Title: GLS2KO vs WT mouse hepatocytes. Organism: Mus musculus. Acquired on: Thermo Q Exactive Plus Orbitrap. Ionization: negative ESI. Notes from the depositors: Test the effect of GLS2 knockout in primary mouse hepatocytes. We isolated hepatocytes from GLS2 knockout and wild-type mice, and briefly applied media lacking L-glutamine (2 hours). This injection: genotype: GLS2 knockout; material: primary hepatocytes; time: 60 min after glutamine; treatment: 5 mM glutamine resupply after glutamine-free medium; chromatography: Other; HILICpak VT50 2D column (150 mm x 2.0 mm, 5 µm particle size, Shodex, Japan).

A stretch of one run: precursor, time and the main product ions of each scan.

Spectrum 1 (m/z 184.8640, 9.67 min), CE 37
53.1800 34
59.4109 39
102.0123 51
126.9053 999
184.8642 440

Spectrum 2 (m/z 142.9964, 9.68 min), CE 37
70.6838 171
74.7103 187
75.0089 999
99.0569 169

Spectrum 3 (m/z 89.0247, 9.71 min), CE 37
63.1812 394
72.5064 545
89.0244 999

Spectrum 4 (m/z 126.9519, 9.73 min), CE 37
126.9053 999
127.0514 5

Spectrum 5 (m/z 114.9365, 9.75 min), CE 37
55.7710 19
57.6516 19
58.2039 17
64.0483 18
72.8218 30
78.6738 18
82.7270 19
92.0627 18
109.4462 21
114.9365 999

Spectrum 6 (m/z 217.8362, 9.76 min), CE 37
56.0779 46
126.9051 666
180.9541 47
217.8363 999

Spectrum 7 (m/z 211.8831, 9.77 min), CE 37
51.9973 27
61.9885 29
126.9051 999
127.9206 27
130.9841 25
211.8839 45

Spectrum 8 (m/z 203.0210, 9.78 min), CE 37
127.0519 59
145.0622 999
180.0179 50
203.0210 84

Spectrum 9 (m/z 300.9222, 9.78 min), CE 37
64.9425 101
67.2615 108
75.6985 91
81.5771 98
103.1142 98
126.9051 999

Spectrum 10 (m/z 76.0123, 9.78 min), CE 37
52.8910 162
54.3583 154
57.2896 155
76.0123 999

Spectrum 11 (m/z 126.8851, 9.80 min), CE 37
126.9054 999

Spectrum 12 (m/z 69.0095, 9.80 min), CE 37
69.0094 999

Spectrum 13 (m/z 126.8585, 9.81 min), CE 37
126.9053 999

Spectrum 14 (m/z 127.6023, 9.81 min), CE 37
65.0484 841
82.0295 993
84.9484 999

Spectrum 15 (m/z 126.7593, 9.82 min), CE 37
126.9053 999

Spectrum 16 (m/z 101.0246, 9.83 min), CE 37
84.9513 999

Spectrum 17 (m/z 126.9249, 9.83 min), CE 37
126.9053 999
127.0514 10

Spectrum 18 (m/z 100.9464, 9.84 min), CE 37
84.9513 51
100.9463 999

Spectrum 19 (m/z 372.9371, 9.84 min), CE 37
79.9293 82
117.3815 71
126.9051 999
142.8016 70
277.7214 81
301.4254 73

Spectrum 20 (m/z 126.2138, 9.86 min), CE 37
53.2421 459
60.8679 432
74.4247 440
82.7297 487
93.7140 517
109.8866 491
111.6915 513
126.2121 999

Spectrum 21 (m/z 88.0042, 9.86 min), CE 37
50.5151 550
51.2320 566
54.3310 650
57.0795 717
63.2347 589
71.5045 999

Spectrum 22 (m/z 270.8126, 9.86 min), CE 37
53.9040 38
58.2120 32
64.3448 34
66.7814 32
72.5869 33
76.9954 28
126.9053 999
220.6768 36

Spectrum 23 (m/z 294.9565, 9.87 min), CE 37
126.9054 999
294.9578 11

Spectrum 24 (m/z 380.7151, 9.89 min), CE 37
70.9945 10
126.9053 999
380.7157 127

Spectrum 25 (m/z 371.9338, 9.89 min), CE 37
71.6669 18
126.9054 999

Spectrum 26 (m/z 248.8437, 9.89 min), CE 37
98.9494 999
112.9861 127
126.9054 103
248.8438 183

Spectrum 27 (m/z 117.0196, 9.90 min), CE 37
50.0185 93
51.1865 82
56.6352 80
72.2669 170
73.0297 999
76.9609 88
114.3246 118
117.0202 204

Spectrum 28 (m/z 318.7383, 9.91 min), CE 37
56.8845 48
69.3547 52
71.2212 131
71.2252 199
83.4400 54
97.6984 51
117.2889 50
126.9052 845
310.9414 56
318.7382 999

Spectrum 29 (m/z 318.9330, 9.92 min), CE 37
51.5363 58
71.1141 362
98.5566 62
126.9054 999
253.3299 77

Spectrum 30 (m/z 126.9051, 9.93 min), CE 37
126.9053 999
